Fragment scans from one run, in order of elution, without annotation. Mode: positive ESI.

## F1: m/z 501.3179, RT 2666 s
- LESS ABUNDANT [8-33%]: 236.0735
- ABUNDANT [above 33% of base peak]: 501.3162

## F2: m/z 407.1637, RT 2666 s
- LOW ABUNDANCE [below 8%]: 204.0787
- LESS ABUNDANT [8-33%]: 188.0526 / 202.0684 / 235.0482
- ABUNDANT [above 33% of base peak]: 203.0762

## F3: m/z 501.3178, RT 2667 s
- LOW ABUNDANCE [below 8%]: 57.0706 / 99.8561 / 171.1039 / 174.0908 / 416.1437
- LESS ABUNDANT [8-33%]: 236.0732
- ABUNDANT [above 33% of base peak]: 501.3163

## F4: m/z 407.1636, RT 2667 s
- LOW ABUNDANCE [below 8%]: 204.0786
- LESS ABUNDANT [8-33%]: 188.0528 / 202.0684 / 235.0483
- ABUNDANT [above 33% of base peak]: 203.0762

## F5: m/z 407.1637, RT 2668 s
- LOW ABUNDANCE [below 8%]: 204.0789
- LESS ABUNDANT [8-33%]: 188.0527 / 202.0685 / 235.0481
- ABUNDANT [above 33% of base peak]: 203.0762

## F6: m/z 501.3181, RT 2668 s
- LOW ABUNDANCE [below 8%]: 102.8840 / 126.1513 / 130.1588 / 168.0120 / 174.0925 / 202.0689 / 236.0739 / 313.1745
- ABUNDANT [above 33% of base peak]: 501.3166

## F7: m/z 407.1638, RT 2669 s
- LOW ABUNDANCE [below 8%]: 204.0784
- LESS ABUNDANT [8-33%]: 188.0527 / 202.0683 / 235.0482
- ABUNDANT [above 33% of base peak]: 203.0762

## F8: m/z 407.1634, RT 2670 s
- LOW ABUNDANCE [below 8%]: 204.0787
- LESS ABUNDANT [8-33%]: 188.0527 / 202.0685 / 235.0481
- ABUNDANT [above 33% of base peak]: 203.0762

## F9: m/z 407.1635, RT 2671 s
- LOW ABUNDANCE [below 8%]: 204.0787
- LESS ABUNDANT [8-33%]: 188.0526 / 202.0684 / 235.0482
- ABUNDANT [above 33% of base peak]: 203.0762

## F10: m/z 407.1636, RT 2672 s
- LOW ABUNDANCE [below 8%]: 204.0787
- LESS ABUNDANT [8-33%]: 188.0527 / 202.0684 / 235.0481
- ABUNDANT [above 33% of base peak]: 203.0761

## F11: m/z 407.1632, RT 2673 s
- LOW ABUNDANCE [below 8%]: 204.0782
- LESS ABUNDANT [8-33%]: 188.0527 / 202.0684 / 235.0481
- ABUNDANT [above 33% of base peak]: 203.0762

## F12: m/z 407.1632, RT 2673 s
- LOW ABUNDANCE [below 8%]: 172.1157 / 204.0788
- LESS ABUNDANT [8-33%]: 188.0527 / 202.0684 / 235.0481
- ABUNDANT [above 33% of base peak]: 203.0762

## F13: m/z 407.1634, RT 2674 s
- LOW ABUNDANCE [below 8%]: 172.1151 / 204.0784
- LESS ABUNDANT [8-33%]: 188.0526 / 202.0684 / 235.0482
- ABUNDANT [above 33% of base peak]: 203.0762

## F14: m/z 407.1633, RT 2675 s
- LOW ABUNDANCE [below 8%]: 172.1151 / 204.0784
- LESS ABUNDANT [8-33%]: 188.0526 / 202.0684 / 235.0482
- ABUNDANT [above 33% of base peak]: 203.0762

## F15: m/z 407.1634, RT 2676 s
- LOW ABUNDANCE [below 8%]: 116.0529 / 204.0790
- LESS ABUNDANT [8-33%]: 188.0527 / 202.0683 / 235.0481
- ABUNDANT [above 33% of base peak]: 203.0762

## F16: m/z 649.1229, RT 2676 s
- LESS ABUNDANT [8-33%]: 234.0396 / 447.1255 / 613.2319
- ABUNDANT [above 33% of base peak]: 106.0864 / 189.9906 / 202.0678 / 365.2868

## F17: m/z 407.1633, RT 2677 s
- LOW ABUNDANCE [below 8%]: 116.0531 / 172.1155 / 204.0786
- LESS ABUNDANT [8-33%]: 188.0526 / 202.0683 / 235.0481
- ABUNDANT [above 33% of base peak]: 203.0761

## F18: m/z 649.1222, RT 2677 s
- LESS ABUNDANT [8-33%]: 68.0377 / 96.9022 / 284.2946 / 367.3004 / 497.2217 / 552.9270
- ABUNDANT [above 33% of base peak]: 106.0864 / 189.9900 / 202.0678 / 365.2867

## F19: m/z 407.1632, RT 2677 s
- LOW ABUNDANCE [below 8%]: 204.0783
- LESS ABUNDANT [8-33%]: 188.0528 / 202.0684 / 235.0482
- ABUNDANT [above 33% of base peak]: 203.0762

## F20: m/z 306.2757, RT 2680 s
- LOW ABUNDANCE [below 8%]: 180.1998
- LESS ABUNDANT [8-33%]: 167.9939 / 236.0735
- ABUNDANT [above 33% of base peak]: 306.2751

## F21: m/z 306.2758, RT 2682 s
- LOW ABUNDANCE [below 8%]: 57.9164 / 236.0718
- LESS ABUNDANT [8-33%]: 167.9937
- ABUNDANT [above 33% of base peak]: 306.2753

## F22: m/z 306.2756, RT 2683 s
- LOW ABUNDANCE [below 8%]: 62.0768 / 83.0860 / 91.9613 / 171.1039 / 225.9866
- LESS ABUNDANT [8-33%]: 203.0753 / 236.0740
- ABUNDANT [above 33% of base peak]: 167.9931 / 306.2751

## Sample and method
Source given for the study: environmental samples
Study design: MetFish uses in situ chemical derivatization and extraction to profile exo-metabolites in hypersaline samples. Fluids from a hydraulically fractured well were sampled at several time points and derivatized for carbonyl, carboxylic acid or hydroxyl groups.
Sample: material: fracking fluid; method: carbonyl derivatization
Title: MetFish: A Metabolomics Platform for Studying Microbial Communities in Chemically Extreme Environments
